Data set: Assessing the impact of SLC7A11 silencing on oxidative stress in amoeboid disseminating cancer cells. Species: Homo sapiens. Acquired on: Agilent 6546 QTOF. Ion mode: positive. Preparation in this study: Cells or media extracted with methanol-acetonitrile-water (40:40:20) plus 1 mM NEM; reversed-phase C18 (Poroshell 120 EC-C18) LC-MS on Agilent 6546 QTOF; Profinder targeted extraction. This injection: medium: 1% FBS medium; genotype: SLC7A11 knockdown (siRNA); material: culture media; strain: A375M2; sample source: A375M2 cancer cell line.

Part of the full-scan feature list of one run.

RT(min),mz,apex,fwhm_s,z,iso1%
8.39,418.130,1.3e7,9,1,20
8.39,340.094,6.1e5,8,1,16
8.39,417.128,3.6e5,8,-,-
8.39,458.121,2.7e5,25,1,22
8.39,181.059,2.0e5,9,1,11
8.39,312.099,1.7e5,10,1,19
8.39,153.064,1.0e5,8,1,10
8.39,107.059,9.4e4,8,1,7
8.39,419.238,7.3e4,7,1,34
8.39,372.123,4.4e4,9,-,-
8.41,565.181,1.3e5,7,1,23
8.41,474.087,5.3e4,17,1,20
8.41,261.129,4.4e4,6,1,13
8.41,650.048,4.1e4,27,1,21
8.43,440.110,1.5e5,6,1,19
8.43,715.143,4.9e4,6,1,23
8.49,295.091,8.8e5,7,1,16
8.49,442.143,1.3e5,7,1,27
8.49,176.055,8.9e4,7,-,-
8.49,120.043,5.5e4,7,1,9
8.51,464.125,1.7e5,6,1,24
8.51,120.080,6.7e4,20,-,-
8.51,211.142,5.9e4,17,1,14
8.51,628.022,4.0e4,5,3,94
8.56,232.152,1.3e5,12,1,15
8.59,158.959,4.9e4,18,-,-
8.59,469.149,4.4e4,12,1,22
8.61,196.906,9.4e4,18,1,3
8.63,118.919,6.3e4,15,-,-
8.64,295.126,1.3e5,5,1,18
8.64,214.916,1.1e5,18,-,-
8.64,152.069,6.2e4,5,1,9
8.66,184.074,5.2e4,4,-,-
8.74,180.062,2.2e6,8,1,8
8.74,124.990,9.9e4,7,1,5
8.74,393.970,6.3e4,6,1,12
8.74,112.038,4.0e4,8,-,-
8.76,242.032,3.3e5,8,1,10
8.76,371.989,1.6e5,8,1,14
8.76,196.026,1.1e5,6,1,8
8.76,226.054,1.0e5,8,1,21
8.76,177.053,4.2e4,7,2,20
8.78,408.167,2.4e5,5,-,-
8.78,305.154,7.4e4,7,1,16
8.79,126.054,1.5e6,8,1,7
8.79,113.022,8.8e5,9,1,6
8.79,400.114,1.1e5,6,1,19
8.81,158.080,1.9e5,6,-,-
8.83,188.069,5.7e6,6,1,12
8.83,118.064,1.4e6,7,1,10
8.83,205.095,8.5e5,6,1,12
8.83,132.080,8.1e5,7,1,10
8.83,143.072,8.0e5,7,-,-
8.83,159.090,7.3e5,7,1,11
8.83,115.053,4.7e5,7,1,12
8.83,142.064,4.2e5,7,-,-
8.83,130.064,3.6e5,7,1,13
8.83,117.068,1.3e5,6,-,-
8.83,409.183,8.2e4,7,1,27
8.83,227.077,7.9e4,7,1,15
8.83,141.056,5.0e4,7,-,-
8.83,103.053,4.8e4,7,1,9
8.83,116.060,4.1e4,8,-,-
8.84,146.059,2.2e6,7,1,10
8.84,144.079,1.4e6,7,1,11
8.84,170.059,5.0e5,7,1,13
8.84,117.056,4.9e5,7,-,-
8.84,160.074,9.4e4,7,1,12
8.84,116.048,6.5e4,7,-,-
8.86,419.004,4.7e4,7,1,15
8.89,406.169,8.0e4,6,1,22
8.93,311.068,3.9e4,7,1,11
8.98,197.127,8.1e6,6,1,12
8.98,243.132,2.7e5,6,1,13
8.98,287.095,1.9e5,5,1,16
8.98,155.116,6.2e4,6,1,11
8.98,169.132,6.0e4,6,1,10
8.98,143.080,5.4e4,6,-,-
8.98,457.041,5.0e4,6,1,15
8.98,215.137,4.6e4,6,1,12
8.98,281.078,4.0e4,6,1,14
9.01,265.113,1.8e5,7,1,14
9.06,158.959,5.0e4,38,-,-
9.08,214.916,1.2e5,39,1,2
9.08,349.180,1.1e5,6,1,15
9.08,196.906,1.0e5,37,-,-
9.11,127.038,6.8e4,7,1,8
9.11,118.919,6.6e4,22,-,-
9.14,249.155,1.4e5,7,1,14
9.16,136.049,6.2e4,7,1,9
9.18,120.080,4.1e4,26,-,-
9.23,166.046,2.4e5,13,1,8
9.23,188.028,1.4e5,13,1,9
9.24,126.054,1.1e6,13,1,7
9.24,138.021,1.3e5,13,-,-
9.24,325.068,8.5e4,10,1,15
9.24,357.973,4.2e4,13,1,11
9.24,182.011,4.1e4,13,-,-
9.28,261.121,9.7e5,6,1,16
9.28,307.126,4.4e5,6,1,19
9.28,135.067,2.8e5,6,1,9
9.28,329.108,9.0e4,6,1,21
9.28,165.053,8.9e4,6,-,-
9.28,123.043,6.5e4,6,1,7
9.28,107.048,6.4e4,6,-,-
9.28,144.064,4.4e4,13,-,-
9.34,393.206,1.0e5,5,1,19
9.43,621.211,7.5e4,9,1,27
9.44,377.143,2.2e5,5,1,20
9.46,246.168,1.6e5,6,1,15
9.46,399.124,1.3e5,5,1,24
9.48,432.144,4.3e4,6,1,20
9.51,329.108,1.8e6,5,1,19
9.51,261.121,1.3e6,6,1,16
9.51,135.067,3.3e5,6,1,9
9.51,307.126,2.8e5,6,1,19
9.51,107.048,7.4e4,6,-,-
9.51,165.053,6.9e4,6,-,-
9.51,123.043,5.0e4,6,-,-
9.51,372.119,4.8e4,6,-,-
9.51,134.059,4.0e4,6,-,-
9.54,987.503,4.0e4,5,2,85
9.56,197.127,4.1e6,6,1,12
9.56,265.114,5.0e5,6,1,13
9.56,243.132,9.8e4,6,1,15
9.56,437.232,7.7e4,6,1,22
9.61,181.096,7.2e5,6,1,10
9.61,229.099,3.8e5,6,1,14
9.61,275.104,1.2e5,6,1,17
9.61,133.031,4.8e4,6,-,-
9.61,297.085,4.7e4,6,1,16
9.63,1121.365,4.8e5,11,1,51
9.63,373.107,1.5e5,13,1,16
9.63,267.077,1.0e5,13,1,18
9.63,562.313,6.9e4,11,1,29
9.63,1159.311,6.8e4,14,1,54
9.63,362.238,6.8e4,6,1,20
9.64,561.187,9.0e6,13,1,28
9.64,1143.346,4.9e5,10,1,49
9.64,483.151,4.4e5,13,1,25
9.64,307.097,4.2e5,12,1,13
9.64,201.067,2.9e5,13,1,12
9.64,560.185,2.4e5,13,-,-
9.64,158.026,1.2e5,13,1,8
9.64,290.071,1.1e5,13,1,14
9.64,455.156,9.5e4,13,1,27
9.64,562.238,9.4e4,13,-,-
9.64,255.095,6.2e4,13,1,14
9.64,212.036,5.2e4,13,1,11
9.64,563.233,4.0e4,12,1,20
9.66,209.090,6.9e4,13,1,12
9.68,583.168,6.1e6,9,1,25
9.68,599.138,3.0e5,13,1,24
9.68,582.166,1.5e5,8,-,-
9.68,584.219,6.5e4,9,-,-
9.68,584.298,4.5e4,5,-,-
9.69,300.070,7.0e4,20,2,30
9.69,775.094,6.5e4,19,-,-
9.73,594.361,1.0e5,4,2,60
9.73,593.322,4.5e4,6,1,38
9.74,724.218,1.1e5,9,1,31
9.74,303.074,1.0e5,5,1,18
9.74,605.352,4.9e4,5,2,59
9.74,281.093,4.0e4,6,1,19
9.74,225.098,3.9e4,5,-,-
9.74,413.247,3.8e4,4,1,23
9.76,246.168,1.4e5,6,1,16
9.76,251.100,8.2e4,9,1,16
9.76,481.258,7.6e4,6,1,20
9.78,432.144,1.4e5,11,1,18
9.79,299.064,1.5e5,6,-,-
9.79,543.175,6.9e4,10,1,27
9.79,326.114,5.7e4,11,1,22
9.81,501.161,4.5e4,13,-,-
9.83,335.103,4.3e4,7,1,22
9.84,686.175,4.4e4,10,1,33
9.86,664.194,2.5e5,10,1,28
9.88,385.241,5.6e4,5,1,21
9.91,196.906,7.8e4,67,-,-
9.91,158.959,4.3e4,68,-,-
9.93,525.284,7.4e4,5,1,26
9.94,281.093,4.9e4,5,1,15
9.94,146.026,3.9e4,5,-,-
9.99,214.916,1.0e5,67,-,-
10.01,175.033,6.8e4,8,1,8
10.01,321.059,4.3e4,8,1,15
10.03,481.208,3.0e5,6,1,24
10.03,503.189,6.4e4,5,1,28
10.03,385.241,5.5e4,5,1,20
10.04,181.096,7.1e5,5,1,10
10.04,229.099,4.2e5,5,1,13
10.04,297.085,3.6e5,5,1,13
10.04,275.103,9.3e4,5,1,14
10.04,319.067,6.1e4,6,1,14
10.08,569.309,5.0e4,5,1,29
10.09,490.120,1.1e5,8,1,15
10.09,665.182,7.7e4,8,1,27
10.09,105.032,5.8e4,9,-,-
10.11,824.216,3.1e5,8,1,33
10.11,846.197,8.9e4,8,1,38
10.11,475.321,6.9e4,6,1,30
10.13,211.142,9.8e6,6,1,13
10.13,257.147,8.5e5,6,1,13
10.13,143.080,8.3e5,5,1,7
10.13,126.054,3.1e5,7,1,7
10.13,279.129,1.5e5,7,1,16
10.13,115.085,8.5e4,5,1,7
10.13,229.152,6.9e4,6,1,14
10.13,879.350,5.5e4,7,2,87
10.13,183.147,4.7e4,6,1,12
10.13,868.360,4.0e4,6,2,81
10.14,155.080,2.4e5,6,1,9
10.14,301.111,1.6e5,5,1,16
10.14,318.140,1.1e5,7,1,21
10.14,101.070,1.0e5,5,-,-
10.14,471.056,4.5e4,6,1,18
10.14,112.111,4.4e4,6,-,-
10.14,295.094,4.2e4,7,-,-
10.23,613.335,5.0e4,5,1,32
10.23,202.082,4.7e4,4,-,-
10.24,764.191,4.6e5,11,1,37
10.24,160.041,2.2e5,17,1,8
10.24,335.103,2.0e5,14,1,22
10.24,430.095,1.9e5,13,1,16
10.24,786.172,1.3e5,11,1,36
10.24,605.157,9.6e4,13,1,32
10.24,301.053,6.9e4,13,-,-
10.24,114.036,6.6e4,17,1,9
10.24,476.115,4.4e4,13,1,27
10.26,302.064,5.2e4,6,1,11
10.28,211.142,7.7e6,5,1,13
10.28,169.095,8.9e5,5,1,9
10.28,257.147,7.1e5,5,1,14
10.28,155.080,5.2e5,5,1,8
10.28,126.054,4.8e5,5,1,9
10.28,279.129,1.4e5,6,1,15
10.28,301.111,1.0e5,5,1,16
10.28,229.153,5.6e4,5,-,-
10.28,471.056,4.0e4,5,-,-
10.29,113.070,6.0e4,5,-,-
10.29,127.085,6.0e4,5,1,7
10.29,295.094,3.9e4,5,1,18
10.34,481.207,1.0e5,5,1,26
10.34,368.118,5.6e4,7,1,21
10.36,346.137,7.6e4,7,1,21
10.36,657.360,4.5e4,5,1,29
10.36,130.064,4.5e4,7,1,13
10.38,475.321,3.0e5,6,1,28
10.41,118.919,5.9e4,66,-,-
10.43,588.404,6.9e4,6,1,35
10.44,824.215,4.9e4,7,1,36
10.49,318.139,6.1e4,5,1,19
10.51,120.054,7.9e4,9,1,8
10.56,175.033,9.0e4,10,1,8
10.56,321.059,5.9e4,8,1,14
10.64,816.229,7.8e4,6,1,9
10.64,325.080,6.8e4,9,1,18
10.64,816.028,6.1e4,6,1,12
10.64,816.429,5.7e4,6,-,-
10.64,1020.034,5.3e4,6,1,13
10.64,1019.783,5.0e4,6,2,90
10.66,337.139,3.8e5,5,1,15
10.66,269.116,7.9e4,5,1,14
10.66,248.141,5.8e4,5,1,12
10.68,239.074,4.5e4,5,-,-
10.71,372.119,4.3e5,11,1,18
10.71,326.114,1.4e5,13,1,20
10.74,301.111,1.6e5,5,1,16
10.76,211.142,6.3e6,6,1,13
10.76,279.129,8.2e5,6,1,13
10.76,169.096,7.9e5,6,1,9
10.76,155.080,4.4e5,6,1,8
10.76,126.054,3.8e5,6,1,7
10.76,257.147,3.4e5,6,1,15
10.76,318.139,1.0e5,6,1,19
10.76,127.085,4.9e4,6,-,-
10.76,113.070,4.5e4,6,-,-
10.76,341.117,4.4e4,8,1,16
10.78,394.101,2.0e5,12,1,20
10.78,230.046,6.0e4,11,-,-
10.79,355.060,3.2e5,6,1,22
10.81,197.007,4.2e4,5,2,20
10.94,257.147,8.8e4,7,1,15
10.96,211.142,2.5e6,6,1,13
10.96,143.080,2.1e5,6,1,7
10.96,279.128,1.6e5,6,1,16
10.96,126.053,8.3e4,7,1,10
10.96,155.080,7.1e4,6,-,-
10.99,372.118,1.1e5,6,1,21
10.99,394.100,8.8e4,6,1,21
10.99,326.113,6.6e4,14,1,19
11.01,515.163,8.0e4,6,1,25
11.01,554.100,6.2e4,9,1,23
11.06,454.124,8.2e4,11,1,19
11.13,432.142,2.1e5,10,1,20
11.21,356.062,4.4e4,18,1,20
11.28,309.123,4.1e6,5,1,18
11.28,331.105,1.6e6,5,1,19
11.28,174.056,9.6e5,5,1,8
11.28,353.112,8.2e5,4,1,18
11.28,128.051,5.7e5,5,1,7
11.28,160.041,4.5e5,5,1,7
11.28,335.102,3.7e5,5,1,19
11.28,253.128,3.5e5,5,1,17
11.28,375.094,3.5e5,4,1,20
11.28,177.100,3.3e5,5,1,11
11.28,639.220,2.7e5,5,1,32
11.28,263.118,2.3e5,5,1,18
11.28,114.036,1.4e5,5,-,-
11.28,136.074,1.3e5,5,1,10
11.28,683.209,1.2e5,4,1,41
11.28,217.061,1.2e5,5,1,10
11.28,100.038,9.8e4,5,-,-
11.28,727.197,6.9e4,4,1,44
11.28,347.077,6.1e4,5,-,-
11.28,164.051,5.2e4,5,-,-
11.28,113.028,5.2e4,5,-,-
11.28,191.082,5.2e4,5,-,-
11.28,617.238,4.8e4,4,-,-
11.28,275.135,4.4e4,5,-,-
11.28,116.069,4.1e4,5,-,-
11.28,189.067,3.8e4,5,-,-
11.28,705.215,3.8e4,4,-,-
11.56,245.125,4.4e5,6,1,15
11.56,119.071,9.6e4,6,1,12
12.05,245.124,1.5e6,6,1,16
12.05,119.071,3.6e5,6,1,9
12.05,313.111,1.6e5,6,1,18
12.05,118.063,1.2e5,6,-,-
12.05,291.129,9.2e4,6,1,18
12.51,641.188,1.6e5,8,1,32
12.83,641.188,1.9e5,7,1,31
12.83,663.169,7.4e4,7,1,32
12.83,482.155,4.2e4,6,1,22
12.86,385.140,4.4e4,6,1,25
12.88,1069.657,4.9e4,6,-,-
12.88,1222.608,4.4e4,6,-,-
12.90,1222.321,6.7e4,6,1,9
12.90,1222.177,6.6e4,6,1,11
12.90,1222.465,6.4e4,6,-,-
12.90,1222.036,5.3e4,6,1,25
12.90,1069.531,5.0e4,6,-,-
12.90,1069.407,4.4e4,6,2,74
12.96,247.070,1.1e5,10,1,13
12.98,581.164,1.1e6,10,1,32
12.98,603.145,4.0e5,8,1,32
12.98,422.131,1.6e5,10,1,25
12.98,335.100,1.1e5,10,1,22
13.00,160.040,6.6e4,12,1,9
13.48,328.157,7.6e4,6,1,21
13.56,357.082,1.5e6,6,1,19
13.56,691.175,4.1e5,5,1,40
13.56,160.040,2.7e5,7,1,8
13.56,176.067,2.1e5,7,1,13
13.56,198.049,1.9e5,7,1,13
13.56,182.021,1.2e5,6,1,9
13.56,114.035,1.0e5,7,1,7
13.56,329.087,5.3e4,6,1,25
13.56,313.092,5.1e4,6,1,19
13.56,189.066,4.4e4,7,-,-
13.56,285.098,4.4e4,6,-,-
13.58,335.100,5.1e4,7,1,25
14.23,687.204,7.0e4,10,1,41
14.46,648.218,1.2e5,6,1,41
14.48,321.142,8.3e5,6,1,13
14.66,406.197,6.6e4,6,1,32
14.86,257.132,5.6e4,7,1,15
14.88,355.363,2.1e5,8,1,29
14.95,523.173,1.9e5,6,1,32
15.05,339.369,7.5e5,7,1,24
15.05,322.342,1.2e5,8,1,28
15.10,365.272,4.2e4,6,1,26
15.18,523.173,3.8e4,6,1,30
15.51,616.169,8.5e4,10,1,45
15.63,648.220,1.9e5,6,1,34
15.66,431.089,5.5e4,5,1,27
15.71,230.245,4.4e4,6,1,17
16.05,648.220,4.2e4,9,1,34
16.08,225.146,5.7e4,6,1,14
16.28,773.267,7.4e4,6,1,40
16.60,270.313,5.8e4,6,1,20
16.61,311.143,5.6e4,11,1,16
16.68,287.083,4.6e4,9,1,15
16.83,333.164,2.4e5,7,1,22
16.83,367.205,5.8e4,10,1,22
16.90,339.334,1.7e5,8,1,24
17.07,304.297,1.7e6,5,1,24
17.07,212.235,1.0e5,5,1,14
17.25,437.190,2.1e5,7,1,29
17.25,453.163,1.5e5,7,1,30
17.25,474.255,4.4e4,6,1,32
17.45,323.144,5.5e5,7,1,17
17.65,257.112,1.2e5,9,1,20
17.65,399.145,4.0e4,6,1,28
17.67,298.344,1.2e5,6,1,26
17.72,554.368,3.9e4,6,-,-
18.05,919.472,7.3e4,6,1,51
18.08,453.206,1.2e5,15,1,24
18.10,435.195,8.2e4,6,1,23
18.17,332.329,1.7e6,5,1,27
